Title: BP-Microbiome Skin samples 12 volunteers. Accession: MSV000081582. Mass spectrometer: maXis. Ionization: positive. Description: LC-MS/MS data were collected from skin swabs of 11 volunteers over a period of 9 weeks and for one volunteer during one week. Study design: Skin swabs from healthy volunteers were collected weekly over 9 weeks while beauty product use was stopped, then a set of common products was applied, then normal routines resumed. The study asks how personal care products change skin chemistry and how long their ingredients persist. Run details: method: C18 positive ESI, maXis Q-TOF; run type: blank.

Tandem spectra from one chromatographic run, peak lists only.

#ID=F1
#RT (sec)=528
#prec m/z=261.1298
|| mz || Height ||
|| 106.0739 || 179 ||
|| 107.9680 || 127 ||
|| 132.9875 || 130 ||
|| 171.0690 || 110 ||
|| 184.0987 || 116 ||
|| 184.8953 || 98 ||
|| 187.2112 || 83 ||
|| 225.1730 || 136 ||
|| 255.8917 || 78 ||
|| 261.1305 || 999 ||
END

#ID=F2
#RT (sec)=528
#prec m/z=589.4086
|| mz || Height ||
|| 90.9787 || 143 ||
|| 93.0709 || 160 ||
|| 127.1517 || 131 ||
|| 249.1156 || 152 ||
|| 289.1145 || 176 ||
|| 307.1477 || 138 ||
|| 309.1684 || 131 ||
|| 333.1642 || 152 ||
|| 427.3450 || 141 ||
|| 522.7151 || 145 ||
|| 571.6393 || 145 ||
|| 574.8666 || 138 ||
|| 587.4154 || 162 ||
|| 589.4083 || 999 ||
END

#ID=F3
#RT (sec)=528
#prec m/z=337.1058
|| mz || Height ||
|| 100.0738 || 299 ||
|| 107.0734 || 130 ||
|| 139.1090 || 209 ||
|| 172.0924 || 243 ||
|| 190.9041 || 226 ||
|| 200.9519 || 271 ||
|| 209.1849 || 260 ||
|| 228.9175 || 135 ||
|| 254.9893 || 243 ||
|| 319.2467 || 192 ||
|| 335.1840 || 282 ||
|| 337.1034 || 999 ||
END

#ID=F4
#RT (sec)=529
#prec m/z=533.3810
|| mz || Height ||
|| 147.0364 || 235 ||
|| 249.1062 || 267 ||
|| 254.1012 || 211 ||
|| 319.1472 || 286 ||
|| 320.8543 || 206 ||
|| 352.1843 || 211 ||
|| 473.3631 || 230 ||
|| 476.3610 || 216 ||
|| 484.3346 || 202 ||
|| 497.4206 || 216 ||
|| 498.3966 || 225 ||
|| 530.4066 || 220 ||
|| 531.3582 || 483 ||
|| 533.3820 || 999 ||
END

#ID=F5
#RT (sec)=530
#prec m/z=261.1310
|| mz || Height ||
|| 95.0569 || 217 ||
|| 123.0801 || 127 ||
|| 137.1324 || 137 ||
|| 168.8737 || 90 ||
|| 171.1002 || 106 ||
|| 184.0988 || 122 ||
|| 201.1465 || 114 ||
|| 229.2305 || 122 ||
|| 236.9090 || 137 ||
|| 243.0561 || 90 ||
|| 258.9250 || 153 ||
|| 261.1296 || 999 ||
END

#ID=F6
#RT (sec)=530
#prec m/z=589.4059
|| mz || Height ||
|| 125.0932 || 254 ||
|| 135.1190 || 266 ||
|| 187.1296 || 241 ||
|| 223.0985 || 254 ||
|| 249.1093 || 291 ||
|| 307.1949 || 275 ||
|| 328.2321 || 250 ||
|| 333.1706 || 304 ||
|| 452.9305 || 279 ||
|| 502.9206 || 266 ||
|| 587.3998 || 258 ||
|| 587.4331 || 520 ||
|| 587.5748 || 241 ||
|| 589.4127 || 999 ||
END

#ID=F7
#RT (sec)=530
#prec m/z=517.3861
|| mz || Height ||
|| 95.0801 || 182 ||
|| 139.1090 || 135 ||
|| 215.9732 || 171 ||
|| 217.1405 || 138 ||
|| 259.1458 || 154 ||
|| 261.1499 || 185 ||
|| 263.1617 || 174 ||
|| 351.0735 || 168 ||
|| 355.1192 || 154 ||
|| 360.0553 || 185 ||
|| 481.3859 || 163 ||
|| 515.3101 || 132 ||
|| 515.3745 || 264 ||
|| 517.3870 || 999 ||
END

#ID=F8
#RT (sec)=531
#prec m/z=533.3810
|| mz || Height ||
|| 131.0867 || 69 ||
|| 133.0906 || 77 ||
|| 145.9223 || 59 ||
|| 201.0307 || 74 ||
|| 231.1486 || 68 ||
|| 249.1110 || 69 ||
|| 268.0897 || 69 ||
|| 305.1230 || 69 ||
|| 345.2418 || 64 ||
|| 355.8835 || 64 ||
|| 464.3358 || 62 ||
|| 513.3978 || 62 ||
|| 530.3557 || 59 ||
|| 533.3805 || 999 ||
END

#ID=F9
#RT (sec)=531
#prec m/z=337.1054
|| mz || Height ||
|| 162.1320 || 140 ||
|| 203.0568 || 135 ||
|| 205.1956 || 106 ||
|| 277.8744 || 88 ||
|| 304.1757 || 93 ||
|| 335.3329 || 106 ||
|| 337.1042 || 999 ||
END

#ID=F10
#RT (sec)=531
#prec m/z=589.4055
|| mz || Height ||
|| 181.0497 || 200 ||
|| 198.1070 || 213 ||
|| 237.1628 || 240 ||
|| 269.1780 || 206 ||
|| 303.1502 || 250 ||
|| 305.1341 || 200 ||
|| 333.1666 || 273 ||
|| 335.1909 || 196 ||
|| 369.1960 || 210 ||
|| 475.4194 || 210 ||
|| 537.4437 || 213 ||
|| 552.4335 || 216 ||
|| 587.3978 || 210 ||
|| 589.4117 || 999 ||
END

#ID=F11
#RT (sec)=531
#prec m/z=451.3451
|| mz || Height ||
|| 164.1023 || 176 ||
|| 175.0177 || 296 ||
|| 175.0966 || 189 ||
|| 195.1270 || 244 ||
|| 247.0112 || 210 ||
|| 260.1322 || 176 ||
|| 261.1850 || 257 ||
|| 287.2041 || 261 ||
|| 384.0532 || 257 ||
|| 405.2799 || 287 ||
|| 413.2755 || 184 ||
|| 417.3025 || 201 ||
|| 449.2944 || 189 ||
|| 451.3429 || 999 ||
END

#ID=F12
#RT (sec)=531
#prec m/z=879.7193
|| mz || Height ||
|| 187.1539 || 241 ||
|| 282.2761 || 220 ||
|| 451.3515 || 999 ||
|| 452.3593 || 513 ||
|| 466.1926 || 238 ||
|| 469.3656 || 699 ||
|| 470.3728 || 372 ||
|| 471.3664 || 320 ||
|| 477.3764 || 224 ||
|| 492.4401 || 245 ||
|| 875.5686 || 251 ||
|| 876.5786 || 400 ||
|| 877.6021 || 224 ||
|| 879.7103 || 572 ||
END

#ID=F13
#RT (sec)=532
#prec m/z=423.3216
|| mz || Height ||
|| 213.2151 || 382 ||
|| 279.0820 || 528 ||
|| 290.1800 || 479 ||
|| 304.2520 || 333 ||
|| 314.8675 || 463 ||
|| 357.1147 || 382 ||
|| 381.3230 || 520 ||
|| 392.2863 || 439 ||
|| 395.3439 || 471 ||
|| 405.3235 || 447 ||
|| 409.2880 || 325 ||
|| 420.7454 || 349 ||
|| 421.2308 || 390 ||
|| 423.3209 || 999 ||
END

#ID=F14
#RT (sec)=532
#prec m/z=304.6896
|| mz || Height ||
|| 107.0856 || 463 ||
|| 128.0026 || 390 ||
|| 135.0865 || 423 ||
|| 141.9828 || 999 ||
|| 175.1124 || 404 ||
|| 179.0862 || 404 ||
|| 181.0523 || 370 ||
|| 184.8871 || 430 ||
|| 191.1073 || 675 ||
|| 192.1201 || 404 ||
|| 192.9200 || 470 ||
|| 216.9031 || 476 ||
|| 274.9294 || 556 ||
|| 293.1801 || 748 ||
END

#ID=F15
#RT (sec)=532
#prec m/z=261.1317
|| mz || Height ||
|| 93.0689 || 129 ||
|| 160.0051 || 139 ||
|| 161.0983 || 207 ||
|| 162.9000 || 190 ||
|| 243.1303 || 143 ||
|| 259.0464 || 71 ||
|| 261.1334 || 999 ||
END

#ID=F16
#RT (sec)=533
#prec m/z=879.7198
|| mz || Height ||
|| 235.1282 || 111 ||
|| 451.3538 || 592 ||
|| 452.3524 || 221 ||
|| 453.3585 || 158 ||
|| 469.3635 || 999 ||
|| 470.3646 || 310 ||
|| 471.3838 || 115 ||
|| 534.4614 || 118 ||
|| 761.4197 || 111 ||
|| 847.5211 || 129 ||
|| 877.5870 || 129 ||
|| 877.6084 || 129 ||
|| 877.6316 || 126 ||
|| 879.7223 || 156 ||
END

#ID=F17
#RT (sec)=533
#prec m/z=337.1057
|| mz || Height ||
|| 105.0688 || 317 ||
|| 236.8751 || 185 ||
|| 237.1108 || 312 ||
|| 259.1808 || 153 ||
|| 295.1865 || 375 ||
|| 320.1885 || 159 ||
|| 321.2672 || 338 ||
|| 330.7398 || 196 ||
|| 335.2492 || 248 ||
|| 337.1101 || 999 ||
END

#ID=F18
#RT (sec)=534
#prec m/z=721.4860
|| mz || Height ||
|| 91.0564 || 157 ||
|| 165.1278 || 180 ||
|| 171.1157 || 145 ||
|| 272.1052 || 142 ||
|| 354.9316 || 150 ||
|| 435.2055 || 140 ||
|| 533.3796 || 147 ||
|| 558.5201 || 172 ||
|| 597.3273 || 140 ||
|| 692.7365 || 140 ||
|| 703.4837 || 135 ||
|| 719.5103 || 564 ||
|| 719.6955 || 150 ||
|| 721.4890 || 999 ||
END

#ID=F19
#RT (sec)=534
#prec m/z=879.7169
|| mz || Height ||
|| 200.9602 || 230 ||
|| 208.0992 || 241 ||
|| 437.2069 || 234 ||
|| 451.3528 || 999 ||
|| 452.3553 || 245 ||
|| 469.3717 || 320 ||
|| 470.3675 || 377 ||
|| 494.2816 || 271 ||
|| 553.3714 || 230 ||
|| 736.5182 || 245 ||
|| 865.4702 || 256 ||
|| 876.6085 || 253 ||
|| 877.5540 || 260 ||
|| 879.7188 || 328 ||
END

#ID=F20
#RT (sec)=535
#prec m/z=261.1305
|| mz || Height ||
|| 124.0900 || 97 ||
|| 133.9934 || 142 ||
|| 152.1202 || 87 ||
|| 200.1718 || 67 ||
|| 231.1636 || 155 ||
|| 243.1395 || 105 ||
|| 255.9136 || 125 ||
|| 261.1289 || 999 ||
END

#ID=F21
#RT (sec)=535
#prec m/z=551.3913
|| mz || Height ||
|| 91.0791 || 232 ||
|| 115.9690 || 209 ||
|| 137.1415 || 279 ||
|| 149.1337 || 240 ||
|| 239.1340 || 217 ||
|| 298.3509 || 228 ||
|| 324.2745 || 252 ||
|| 411.3699 || 213 ||
|| 413.8777 || 217 ||
|| 415.3432 || 201 ||
|| 508.2887 || 225 ||
|| 509.9978 || 244 ||
|| 549.4142 || 209 ||
|| 551.3937 || 999 ||
END

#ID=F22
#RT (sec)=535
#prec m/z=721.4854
|| mz || Height ||
|| 109.0676 || 366 ||
|| 127.0709 || 313 ||
|| 172.1026 || 366 ||
|| 221.1161 || 520 ||
|| 265.1453 || 372 ||
|| 310.8622 || 301 ||
|| 313.2784 || 325 ||
|| 323.1585 || 307 ||
|| 411.1965 || 431 ||
|| 501.3206 || 378 ||
|| 718.5116 || 307 ||
|| 719.5020 || 999 ||
|| 719.5749 || 366 ||
|| 719.6791 || 343 ||
END

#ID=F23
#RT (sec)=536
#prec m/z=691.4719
|| mz || Height ||
|| 99.0857 || 241 ||
|| 251.2378 || 249 ||
|| 261.1335 || 229 ||
|| 282.8174 || 241 ||
|| 342.7896 || 257 ||
|| 352.1279 || 276 ||
|| 357.2574 || 237 ||
|| 415.2763 || 245 ||
|| 434.2146 || 371 ||
|| 435.2385 || 348 ||
|| 688.1809 || 225 ||
|| 688.5107 || 466 ||
|| 689.4609 || 656 ||
|| 691.4751 || 999 ||
END

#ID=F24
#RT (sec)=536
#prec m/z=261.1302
|| mz || Height ||
|| 180.1599 || 83 ||
|| 188.0770 || 107 ||
|| 218.1081 || 83 ||
|| 227.1640 || 72 ||
|| 234.7502 || 44 ||
|| 236.8811 || 96 ||
|| 238.9019 || 157 ||
|| 256.8846 || 126 ||
|| 261.1315 || 999 ||
END

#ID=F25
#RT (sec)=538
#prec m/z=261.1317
|| mz || Height ||
|| 90.9759 || 208 ||
|| 120.9893 || 292 ||
|| 143.9573 || 188 ||
|| 218.9193 || 208 ||
|| 230.8918 || 212 ||
|| 259.1072 || 164 ||
|| 261.1289 || 999 ||
END

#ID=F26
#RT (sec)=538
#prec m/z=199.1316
|| mz || Height ||
|| 96.9384 || 224 ||
|| 138.9706 || 178 ||
|| 141.9369 || 269 ||
|| 153.9599 || 187 ||
|| 155.9894 || 150 ||
|| 181.9711 || 214 ||
|| 199.1308 || 999 ||
END

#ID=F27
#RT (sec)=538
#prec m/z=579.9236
|| mz || Height ||
|| 88.9928 || 680 ||
|| 117.0872 || 982 ||
|| 181.0845 || 594 ||
|| 209.1330 || 508 ||
|| 214.1567 || 999 ||
|| 231.1918 || 947 ||
|| 269.7238 || 611 ||
|| 272.2003 || 594 ||
|| 278.1827 || 551 ||
|| 328.2607 || 517 ||
|| 387.2195 || 534 ||
|| 539.8939 || 543 ||
|| 578.3607 || 551 ||
|| 579.9195 || 749 ||
END

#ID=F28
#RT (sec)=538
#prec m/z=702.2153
|| mz || Height ||
|| 223.0622 || 428 ||
|| 267.0036 || 298 ||
|| 283.0237 || 232 ||
|| 285.0082 || 366 ||
|| 297.0854 || 200 ||
|| 299.0623 || 999 ||
|| 355.0679 || 291 ||
|| 356.0811 || 313 ||
|| 359.0409 || 281 ||
|| 371.1030 || 569 ||
|| 372.1026 || 374 ||
|| 419.2420 || 232 ||
|| 445.1231 || 379 ||
|| 446.1192 || 354 ||
END

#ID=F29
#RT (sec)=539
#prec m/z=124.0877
|| mz || Height ||
|| 114.0269 || 71 ||
|| 124.0872 || 999 ||
END

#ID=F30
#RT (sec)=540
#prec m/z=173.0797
|| mz || Height ||
|| 155.0150 || 153 ||
|| 156.1508 || 146 ||
|| 163.9394 || 281 ||
|| 173.0804 || 999 ||
END
